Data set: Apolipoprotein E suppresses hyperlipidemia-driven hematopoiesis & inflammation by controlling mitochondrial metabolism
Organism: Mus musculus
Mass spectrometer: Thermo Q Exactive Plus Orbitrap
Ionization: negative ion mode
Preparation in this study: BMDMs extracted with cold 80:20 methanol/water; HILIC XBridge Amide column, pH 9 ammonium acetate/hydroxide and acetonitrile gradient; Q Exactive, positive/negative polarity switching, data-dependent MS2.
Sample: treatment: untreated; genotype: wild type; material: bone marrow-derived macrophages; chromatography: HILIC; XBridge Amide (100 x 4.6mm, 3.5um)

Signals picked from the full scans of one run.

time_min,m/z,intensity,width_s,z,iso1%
5.09,334.096,7.6e4,26,-,-
5.09,157.971,5.7e4,17,-,-
5.09,135.945,5.6e4,68,-,-
5.09,241.051,5.5e4,20,-,-
5.09,205.160,4.8e4,39,-,-
5.09,184.982,4.6e4,19,-,-
5.09,154.996,4.6e4,19,-,-
5.12,134.865,5.1e5,33,-,-
5.12,192.049,1.9e5,24,-,-
5.15,194.906,1.8e5,55,-,-
5.15,141.011,1.1e5,27,-,-
5.15,243.180,6.6e4,22,-,-
5.15,171.095,6.2e4,24,-,-
5.24,242.177,4.4e5,26,-,-
5.24,194.013,2.1e5,53,-,-
5.24,117.929,1.7e5,53,-,-
5.24,269.080,1.0e5,36,-,-
5.24,236.953,9.3e4,79,-,-
5.24,110.899,8.1e4,58,-,-
5.24,323.148,5.5e4,14,-,-
5.24,156.986,5.2e4,24,-,-
5.24,121.026,5.2e4,24,-,-
5.24,154.088,4.6e4,22,-,-
5.26,199.098,8.5e5,49,-,-
5.26,303.049,6.8e5,115,-,-
5.26,111.020,6.4e5,32,-,-
5.26,267.091,6.1e5,113,1,9
5.26,333.092,4.9e5,26,-,-
5.26,221.082,1.3e5,37,-,-
5.26,150.056,1.2e5,20,-,-
5.26,267.072,1.2e5,133,-,-
5.26,225.114,1.2e5,68,-,-
5.26,237.077,9.6e4,65,-,-
5.26,418.043,8.6e4,34,-,-
5.26,413.142,6.9e4,26,-,-
5.26,121.034,6.3e4,27,-,-
5.26,122.000,6.2e4,73,-,-
5.26,242.034,5.7e4,24,-,-
5.26,309.138,5.0e4,29,-,-
5.26,142.088,4.7e4,20,-,-
5.26,173.108,4.4e4,15,-,-
5.26,121.168,4.4e4,17,-,-
5.26,171.336,4.2e4,14,-,-
5.29,135.045,9.0e5,55,-,-
5.29,277.060,3.0e5,25,-,-
5.29,257.176,1.7e5,43,-,-
5.29,253.106,1.4e5,36,-,-
5.29,279.057,1.0e5,31,-,-
5.29,155.108,9.6e4,46,-,-
5.29,451.308,8.7e4,20,-,-
5.29,205.087,8.0e4,55,-,-
5.29,206.041,7.9e4,22,-,-
5.29,137.028,7.9e4,65,-,-
5.29,273.098,6.4e4,50,-,-
5.29,285.077,5.7e4,22,-,-
5.29,205.072,4.4e4,12,-,-
5.29,200.003,4.4e4,22,-,-
5.29,288.910,4.3e4,14,-,-
5.32,391.286,2.8e5,24,1,31
5.32,79.030,5.1e4,58,-,-
5.32,139.052,4.4e4,43,-,-
5.35,129.020,1.1e6,22,1,5
5.35,204.044,2.6e5,15,-,-
5.35,416.023,2.3e5,120,-,-
5.35,92.026,2.1e5,106,-,-
5.35,106.041,1.6e5,22,-,-
5.35,241.083,1.2e5,44,-,-
5.35,82.030,1.0e5,147,-,-
5.35,377.165,9.8e4,22,-,-
5.35,200.101,8.9e4,55,-,-
5.35,120.057,6.1e4,51,-,-
5.35,271.041,5.4e4,15,-,-
5.38,243.160,7.2e5,46,-,-
5.38,242.148,3.5e5,62,-,-
5.38,245.176,2.4e5,60,-,-
5.38,166.051,1.1e5,27,-,-
5.38,885.557,9.3e4,10,-,-
5.38,186.078,9.0e4,37,-,-
5.38,314.728,7.8e4,31,-,-
5.38,207.103,7.3e4,36,-,-
5.38,232.127,6.5e4,44,-,-
5.38,153.023,6.2e4,48,-,-
5.38,253.075,5.8e4,48,-,-
5.38,215.057,5.4e4,27,-,-
5.38,319.008,5.2e4,17,-,-
5.38,255.064,5.2e4,44,-,-
5.41,201.114,6.1e5,106,-,-
5.41,211.098,4.2e5,77,1,13
5.41,266.079,3.0e5,113,-,-
5.41,323.008,2.7e5,15,-,-
5.41,180.813,2.3e5,31,-,-
5.41,151.040,1.6e5,61,-,-
5.41,249.991,1.2e5,17,-,-
5.41,247.993,1.2e5,17,-,-
5.41,301.105,1.1e5,41,-,-
5.41,304.053,8.0e4,70,-,-
5.41,379.180,5.6e4,56,-,-
5.41,113.097,4.8e4,14,-,-
5.41,287.150,4.7e4,39,-,-
5.41,292.149,4.7e4,29,-,-
5.43,178.816,4.5e5,43,-,-
5.43,176.818,3.0e5,37,-,-
5.43,321.010,2.7e5,15,-,-
5.43,188.138,2.7e5,46,-,-
5.43,266.741,1.9e5,25,-,-
5.43,220.767,1.6e5,25,-,-
5.43,191.072,1.3e5,43,-,-
5.43,267.748,1.2e5,27,-,-
5.43,269.140,9.7e4,46,-,-
5.43,264.743,7.8e4,29,-,-
5.43,211.134,7.5e4,70,-,-
5.43,273.207,6.9e4,46,-,-
5.46,178.844,1.1e6,7,-,-
5.46,180.842,1.1e6,7,-,-
5.46,222.765,3.7e5,25,-,-
5.46,163.897,3.4e5,22,-,-
5.46,224.763,3.2e5,24,-,-
5.46,165.895,3.0e5,24,-,-
5.46,244.164,1.2e5,46,-,-
5.46,259.732,9.9e4,20,-,-
5.46,257.734,9.7e4,14,-,-
5.46,270.738,7.3e4,25,-,-
5.46,226.761,6.6e4,19,-,-
5.46,283.086,5.0e4,15,-,-
5.46,219.067,4.7e4,20,-,-
5.46,154.995,4.4e4,31,-,-
5.46,258.783,4.4e4,8,-,-
5.46,167.108,4.3e4,15,-,-
5.49,145.045,8.7e4,10,-,-
5.49,213.784,8.3e4,24,-,-
5.49,202.117,7.1e4,109,-,-
5.49,162.920,6.2e4,36,-,-
5.49,97.041,4.9e4,68,-,-
5.52,266.161,1.8e5,46,-,-
5.52,176.905,1.2e5,36,-,-
5.52,268.986,7.5e4,19,-,-
5.52,89.044,6.7e4,70,-,-
5.52,181.054,5.5e4,17,-,-
5.52,313.696,5.4e4,12,-,-
5.52,225.075,5.1e4,15,-,-
5.52,332.860,4.9e4,24,-,-
5.52,160.062,4.4e4,44,-,-
5.52,303.146,4.1e4,15,-,-
5.55,554.349,9.2e4,10,-,-
5.55,239.091,7.9e4,46,-,-
5.55,266.988,7.6e4,17,-,-
5.55,307.113,7.4e4,39,-,-
5.55,121.014,6.5e4,60,-,-
5.55,301.202,5.9e4,58,-,-
5.55,182.825,5.6e4,32,-,-
5.55,289.166,5.2e4,27,-,-
5.55,178.988,4.8e4,24,-,-
5.55,327.068,4.6e4,8,-,-
5.57,268.740,1.8e5,27,-,-
5.57,228.161,1.8e5,29,-,-
5.57,136.878,1.4e5,41,-,-
5.57,174.907,1.2e5,38,-,-
5.57,269.746,9.8e4,24,-,-
5.57,61.020,7.5e4,10,-,-
5.57,154.850,5.5e4,14,-,-
5.57,321.959,4.5e4,15,-,-
5.60,177.056,3.7e5,63,-,-
5.60,252.884,2.9e5,36,-,-
5.60,254.882,2.6e5,36,-,-
5.60,500.279,2.5e5,10,1,24
5.60,145.045,1.5e5,17,-,-
5.60,218.952,1.4e5,39,-,-
5.60,327.092,1.3e5,34,-,-
5.60,141.012,1.2e5,56,-,-
5.60,138.876,1.1e5,41,-,-
5.60,265.750,7.6e4,22,-,-
5.60,363.068,7.4e4,48,-,-
5.60,217.018,7.4e4,48,-,-
5.60,288.064,6.6e4,22,-,-
5.60,311.698,5.4e4,17,-,-
5.60,155.008,4.6e4,20,-,-
5.60,259.065,4.2e4,8,-,-
5.63,133.066,3.0e5,63,-,-
5.63,203.033,2.2e5,49,-,-
5.63,121.025,9.3e4,56,-,-
5.63,121.168,7.4e4,14,-,-
5.63,227.054,6.4e4,31,-,-
5.63,119.170,5.5e4,19,-,-
5.63,132.049,4.9e4,22,-,-
5.66,163.040,2.5e5,49,-,-
5.66,77.040,7.3e4,56,-,-
5.69,231.124,4.3e5,96,-,-
5.69,286.978,1.7e5,39,-,-
5.69,141.192,9.4e4,19,-,-
5.69,140.072,8.3e4,48,-,-
5.69,242.034,4.3e4,10,-,-
5.72,263.044,1.1e5,26,-,-
5.72,145.098,6.8e4,38,-,-
5.72,178.059,5.0e4,14,-,-
5.74,308.992,1.4e5,26,-,-
5.74,236.918,6.6e4,32,-,-
5.74,180.016,6.5e4,58,-,-
5.74,323.957,4.2e4,19,-,-
5.77,167.852,4.3e5,43,-,-
5.77,102.064,7.3e4,27,-,-
